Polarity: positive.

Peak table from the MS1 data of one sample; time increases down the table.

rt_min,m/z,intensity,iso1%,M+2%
12.25,513.319,1.2e1,-,-
12.26,140.998,2.2e1,-,-
12.26,427.304,1.3e1,-,-
12.27,434.252,1.0e1,-,-
12.29,138.981,1.2e1,-,-
12.30,158.969,3.7e1,-,-
12.30,295.234,1.3e1,-,-
12.30,256.909,1.3e1,-,-
12.31,243.891,1.5e1,-,-
12.32,241.892,2.3e1,-,-
12.32,340.360,1.3e1,-,-
12.33,644.507,9.1e0,-,-
12.34,156.994,1.1e1,-,-
12.35,130.967,1.5e1,-,-
12.35,139.991,6.1e1,-,-
12.35,143.963,4.0e1,-,-
12.35,101.072,1.3e1,-,-
12.36,158.964,4.1e1,-,-
12.36,113.017,1.9e1,-,-
12.36,117.968,1.4e1,-,-
12.38,182.973,3.3e1,-,-
12.38,433.242,2.5e1,-,-
12.39,454.378,1.0e1,-,-
12.40,113.966,4.5e1,-,-
12.41,145.963,1.7e1,-,-
12.41,184.991,4.2e1,-,-
12.42,141.000,2.9e1,-,-
12.42,186.980,2.7e1,-,-
12.43,335.267,3.6e1,-,-
12.43,159.969,1.0e1,-,-
12.44,117.964,1.2e1,-,-
12.45,110.021,3.5e1,-,-
12.46,480.317,3.8e1,-,-
12.46,158.007,1.4e1,-,-
12.47,143.966,3.4e1,-,-
12.47,556.449,3.0e1,-,-
12.47,101.068,1.8e1,-,-
12.48,178.989,1.0e1,-,-
12.49,185.987,9.3e0,-,-
12.50,340.366,2.0e1,-,-
12.50,539.411,1.0e1,-,-
12.51,468.393,2.2e1,-,-
12.52,158.010,1.4e1,-,-
12.53,156.998,1.3e1,-,-
12.54,113.964,3.7e1,-,-
12.54,165.986,1.5e1,-,-
12.55,241.891,2.4e1,-,-
12.55,112.967,1.0e1,-,-
12.56,556.458,3.5e1,-,-
12.56,158.968,3.0e1,-,-
12.57,182.973,3.3e1,-,-
12.57,137.967,1.3e1,-,-
12.57,144.991,9.7e0,-,-
12.58,512.422,5.9e1,-,-
12.58,113.968,4.3e1,-,-
12.58,140.957,1.7e1,-,-
12.58,195.998,1.0e1,-,-
12.60,110.020,3.3e1,-,-
12.60,517.380,3.0e1,-,-
12.60,340.364,2.9e1,-,-
12.61,451.369,2.3e1,-,-
12.61,100.013,1.9e1,-,-
12.63,335.264,1.8e1,-,-
12.63,130.968,1.4e1,-,-
12.63,495.396,1.3e1,-,-
12.63,438.387,1.2e1,-,-
12.63,340.370,2.4e1,-,-
12.64,424.364,1.3e1,-,-
12.64,102.037,9.4e0,-,-
12.65,241.895,2.5e1,-,-
12.65,128.955,1.5e1,-,-
12.65,102.093,1.0e1,-,-
12.67,101.073,1.6e1,-,-
12.67,430.332,1.4e1,-,-
12.67,112.962,9.2e0,-,-
12.67,433.234,9.1e0,-,-
12.68,111.522,4.5e1,-,-
12.68,473.351,4.5e1,-,-
12.68,468.398,6.1e1,-,-
12.68,130.973,1.2e1,-,-
12.69,512.419,3.5e1,-,-
12.69,115.967,3.0e1,-,-
12.69,452.381,1.9e1,-,-
12.69,474.348,1.4e1,-,-
12.69,158.002,1.1e1,-,-
12.70,140.999,2.9e1,-,-
12.70,566.352,1.3e1,-,-
12.71,184.988,5.0e1,-,-
12.71,182.972,3.4e1,-,-
12.71,407.343,3.1e1,-,-
12.72,159.968,1.0e1,-,-
12.73,113.017,2.6e1,-,-
12.74,143.962,4.4e1,-,-
12.74,154.968,1.5e1,-,-
12.74,101.012,1.0e1,-,-
12.74,142.999,9.3e0,-,-
12.74,158.004,1.0e1,-,-
12.75,313.916,1.1e1,-,-
12.76,385.298,2.8e1,-,-
12.76,165.992,1.6e1,-,-
12.77,137.966,9.1e0,-,-
12.79,407.344,3.7e1,-,-
12.79,245.881,9.6e0,-,-
12.79,243.891,3.0e1,-,-
12.79,117.964,1.3e1,-,-
12.80,113.967,4.2e1,-,-
12.80,145.958,2.3e1,-,-
12.81,451.368,2.0e1,-,-
12.82,452.400,2.3e1,-,-
12.82,100.013,1.6e1,-,-
12.82,496.418,1.1e1,-,-
12.83,182.972,3.2e1,-,-
12.86,340.361,3.6e1,-,-
12.86,223.996,1.8e1,-,-
12.88,363.321,4.3e1,-,-
12.88,140.959,1.9e1,-,-
12.90,385.298,4.9e1,-,-
12.90,364.334,2.5e1,-,-
12.90,256.915,1.2e1,-,-
12.91,141.965,5.5e1,-,-
12.91,182.968,3.4e1,-,-
12.91,245.878,1.1e1,-,-
12.92,112.522,2.4e1,-,-
12.92,186.990,1.6e1,-,-
12.93,140.995,2.4e1,-,-
12.93,142.991,1.4e1,-,-
12.94,241.891,3.0e1,-,-
12.94,452.398,1.4e1,-,-
12.96,128.953,1.5e1,-,-
12.96,302.996,1.2e1,-,-
12.96,531.274,2.9e1,-,-
12.96,512.407,1.0e1,-,-
13.00,491.282,3.7e1,38,-
13.00,563.205,2.0e1,-,-
13.00,424.376,1.4e1,-,-
13.00,228.238,1.3e1,-,-
13.00,562.199,1.3e1,-,-
13.00,465.231,1.1e1,-,-
13.00,511.287,1.0e1,-,-
13.02,340.362,3.7e1,32,-
13.02,101.508,1.2e1,-,-
13.02,678.495,1.1e1,-,-
13.02,452.408,1.1e1,-,-
13.02,895.507,1.0e1,-,-
13.04,140.999,3.0e1,-,-
13.05,408.373,1.8e1,-,-
13.05,125.968,1.1e1,-,-
13.06,138.981,1.3e1,-,-
13.06,101.012,1.1e1,-,-
13.07,165.985,1.1e1,-,-
13.07,570.456,2.1e1,-,-
13.07,128.956,1.3e1,-,-
13.08,142.990,1.9e1,-,-
13.08,575.423,1.2e1,-,-
13.08,319.287,1.1e1,-,-
13.12,184.991,4.6e1,-,-
13.12,113.968,3.7e1,-,-
13.12,258.912,1.0e1,-,-
13.13,590.432,1.3e1,-,-
13.13,284.913,1.1e1,-,-
13.13,335.274,1.0e1,-,-
13.13,117.960,9.1e0,-,-
13.14,101.511,1.1e1,-,-
13.16,223.995,1.6e1,-,-
13.16,101.072,1.6e1,-,-
13.18,243.889,3.5e1,-,-
13.20,143.964,5.3e1,-,-
13.20,526.428,3.0e1,-,-
13.20,263.238,2.6e1,-,-
13.20,284.914,1.7e1,-,-
13.21,137.970,1.5e1,-,-
13.21,140.958,1.0e1,-,-
13.21,125.976,1.0e1,-,-
13.23,141.964,5.6e1,-,-
13.23,143.961,4.8e1,-,-
13.25,154.979,1.8e1,-,-
13.25,593.104,1.3e1,-,-
13.26,526.439,2.8e1,-,-
13.26,142.990,1.8e1,-,-
13.26,144.988,1.1e1,-,-
13.27,141.961,4.7e1,-,-
13.27,457.235,3.8e1,-,-
13.28,263.242,5.1e1,-,-
13.29,184.989,5.1e1,-,-
13.29,158.965,2.4e1,-,-
13.29,488.178,1.4e1,-,-
13.29,178.995,9.1e0,-,-
13.30,117.961,1.4e1,-,-
13.31,113.967,3.2e1,-,-
13.31,101.009,1.1e1,-,-
13.32,125.968,1.1e1,-,-
13.33,101.068,1.8e1,-,-
13.34,139.990,6.1e1,-,-
13.36,435.253,4.6e1,-,-
13.36,487.371,2.8e1,-,-
13.36,482.408,2.2e1,-,-
13.39,451.168,1.1e1,-,-
13.40,140.998,3.2e1,-,-
13.40,241.890,2.7e1,-,-
13.40,492.175,1.0e1,-,-
13.41,435.259,3.8e1,-,-
13.41,182.968,2.9e1,-,-
13.41,100.011,1.7e1,-,-
13.41,418.244,1.1e1,-,-
13.41,531.403,1.0e1,-,-
13.42,141.961,3.8e1,-,-
13.42,145.959,2.7e1,-,-
13.42,101.011,1.1e1,-,-
13.44,243.890,3.8e1,-,-
13.45,184.989,5.3e1,-,-
13.45,241.885,2.2e1,-,-
13.45,482.414,2.1e1,-,-
13.45,245.887,1.9e1,-,-
13.45,144.987,1.5e1,-,-
13.45,223.998,2.4e1,-,-
13.45,128.956,1.2e1,-,-
13.48,444.346,9.1e0,-,-
13.49,140.996,3.1e1,-,-
13.49,526.438,1.6e1,-,-
13.50,143.965,5.0e1,-,-
13.50,101.013,1.2e1,-,-
13.50,138.979,9.3e0,-,-
13.51,112.519,3.3e1,-,-
13.51,101.507,1.5e1,-,-
13.52,223.992,2.1e1,-,-
13.52,112.964,9.6e0,-,-
13.55,186.981,2.5e1,-,-
13.55,487.351,2.4e1,-,-
13.55,241.893,2.2e1,-,-
13.55,438.385,1.1e1,-,-
13.56,111.522,5.3e1,-,-
13.56,142.992,1.3e1,-,-
13.56,641.126,1.4e1,-,-
13.57,269.101,1.3e1,-,-
13.58,165.995,1.5e1,-,-
13.58,245.888,1.4e1,-,-
13.58,336.330,1.3e1,-,-
13.60,313.269,4.0e1,-,-
13.60,111.520,3.1e1,-,-
13.61,537.194,5.9e1,-,-
13.61,1021.458,5.6e1,-,-
13.61,987.526,3.1e1,-,-
13.61,435.258,2.0e1,-,-
13.61,300.987,3.1e1,-,-
13.61,141.000,2.9e1,-,-
13.61,542.197,2.5e1,-,-
13.61,271.603,1.8e1,-,-
13.61,101.010,1.3e1,-,-
13.62,512.733,1.9e1,-,-
13.62,562.320,1.5e1,-,-
13.62,292.118,1.3e1,-,-
13.62,485.284,1.2e1,-,-
13.63,1121.388,1.7e1,-,-
13.63,1124.387,1.1e1,-,-
13.64,538.192,3.5e1,-,-
13.64,1020.488,1.9e1,-,-
13.64,535.295,1.5e1,-,-
13.64,102.130,1.1e1,-,-
13.65,291.612,3.1e1,-,-
13.65,680.132,1.3e1,-,-
13.66,1021.477,6.3e1,59,-
13.66,536.192,4.8e1,-,-
13.66,304.979,4.5e1,-,-
13.66,1019.453,2.9e1,-,-
13.66,245.881,1.3e1,-,-
13.67,506.261,5.1e1,-,-
13.67,711.210,4.3e1,-,-
13.67,948.535,2.0e1,-,-
13.67,988.525,1.8e1,-,-
13.67,582.228,1.7e1,-,-
13.67,1505.754,9.2e0,-,-
13.67,484.289,6.0e1,-,-
13.67,271.100,5.7e1,-,-
13.67,640.126,1.5e1,-,-
13.68,537.199,5.4e1,-,-
13.68,417.249,3.2e1,-,-
13.68,449.264,1.5e1,-,-
13.68,1503.743,1.1e1,-,-
13.68,686.128,1.0e1,-,-
13.68,513.204,9.5e0,-,-
13.69,141.972,4.7e1,-,-
13.69,291.118,2.4e1,-,-
13.69,968.545,1.3e1,-,-
13.70,578.199,4.6e1,-,-
13.70,511.731,3.2e1,-,-
13.70,101.072,2.4e1,-,-
13.70,539.705,2.4e1,-,-
13.70,540.691,1.5e1,-,-
13.71,641.131,1.9e1,-,-
13.71,510.236,1.3e1,-,-
13.71,537.694,1.3e1,-,-
13.71,687.109,1.2e1,-,-
13.71,158.966,1.2e1,-,-
13.72,269.099,2.2e1,-,-
13.72,580.214,2.2e1,-,-
13.72,145.960,1.7e1,-,-
13.72,685.118,1.8e1,-,-
13.72,538.706,1.6e1,-,-
13.74,336.332,6.2e1,-,-
13.74,435.258,1.5e1,-,-
13.74,117.962,1.1e1,-,-
13.75,338.279,2.0e1,-,-
13.78,290.613,3.8e1,-,-
13.78,512.420,2.6e1,35,-
13.79,524.378,4.7e1,-,-
13.79,682.141,9.2e0,-,-
13.80,417.244,4.1e1,-,-
13.80,271.094,2.8e1,-,-
13.82,473.356,2.5e1,-,-
13.82,115.965,2.3e1,-,-
13.82,113.967,2.1e1,-,-
13.82,101.011,1.5e1,-,-
13.82,491.176,1.4e1,-,-
13.83,263.242,2.1e1,-,-
13.83,142.997,2.0e1,-,-
13.83,746.546,1.1e1,-,-
13.83,125.971,9.1e0,-,-
13.84,337.277,4.2e1,-,-
13.84,452.398,2.6e1,-,-
13.85,429.329,2.9e1,-,-
13.85,422.375,1.1e1,-,-
13.86,145.962,2.9e1,-,-
13.86,100.013,2.2e1,-,-
13.86,394.359,1.2e1,-,-
13.87,385.293,1.3e1,-,-
13.87,319.291,1.1e1,-,-
13.88,223.991,2.9e1,-,-
13.88,186.985,2.4e1,-,-
13.89,165.994,1.8e1,-,-
13.89,435.262,1.5e1,-,-
13.89,113.963,2.1e1,-,-
13.89,286.919,1.0e1,-,-
13.90,158.968,1.4e1,-,-
13.91,111.522,5.1e1,-,-
13.91,101.507,1.1e1,-,-
13.92,245.888,2.1e1,-,-
13.95,144.992,1.1e1,-,-
13.95,102.128,1.0e1,-,-
13.96,115.967,2.9e1,-,-
13.96,145.959,2.3e1,-,-
13.97,243.892,5.0e1,-,-
13.97,142.995,2.2e1,-,-
13.98,112.519,3.6e1,-,-
13.98,113.970,1.7e1,-,-
13.98,258.919,1.0e1,-,-
14.00,137.968,1.4e1,-,-
14.00,284.921,1.4e1,-,-
14.00,101.008,1.1e1,-,-
14.01,465.271,1.4e1,-,-
14.01,157.002,1.2e1,-,-
14.04,186.987,2.4e1,-,-
14.04,337.272,1.8e1,-,-
14.04,422.385,1.3e1,-,-
14.05,158.964,1.4e1,-,-
14.05,143.963,6.3e1,-,-
14.05,435.246,1.1e1,-,-
14.06,747.576,1.0e1,-,-
14.06,568.567,1.0e1,-,-
14.06,244.886,9.1e0,-,-
14.07,145.956,2.5e1,-,-
14.08,117.962,1.4e1,-,-
14.08,790.597,1.3e1,-,-
14.09,110.022,2.2e1,-,-
14.09,263.246,1.6e1,-,-
14.09,245.225,9.1e0,-,-
14.10,417.248,2.4e1,-,-
14.10,466.446,2.0e1,-,-
14.10,241.889,1.8e1,-,-
14.10,313.918,1.0e1,-,-
14.11,113.016,3.3e1,-,-
14.11,165.990,2.1e1,-,-
14.11,101.508,1.5e1,-,-
14.11,352.329,4.6e1,-,-
14.12,702.543,1.5e1,-,-
14.13,332.149,2.4e1,-,-
14.14,243.889,4.3e1,-,-
14.14,337.278,2.5e1,-,-
14.14,223.988,2.0e1,-,-
14.14,353.325,1.4e1,-,-
14.15,333.155,3.2e1,-,-
14.15,109.103,1.3e1,-,-
14.16,570.471,2.0e1,-,-
14.17,141.988,3.0e1,-,-
14.18,186.987,3.1e1,-,-
14.20,223.995,2.5e1,-,-
14.21,101.071,2.4e1,-,-
14.21,141.957,2.3e1,-,-
14.21,113.966,1.5e1,-,-
14.22,711.475,1.7e1,-,-
14.22,531.411,3.0e1,-,-
14.22,110.019,1.9e1,-,-
14.22,538.532,1.1e1,-,-
14.23,182.966,4.4e1,-,-
14.24,158.963,1.3e1,-,-
14.25,570.458,1.6e1,-,-
14.25,549.411,1.0e1,-,-
14.26,138.982,1.2e1,-,-
14.26,590.591,1.1e1,-,-
14.27,141.987,3.6e1,-,-
14.27,145.957,2.4e1,-,-
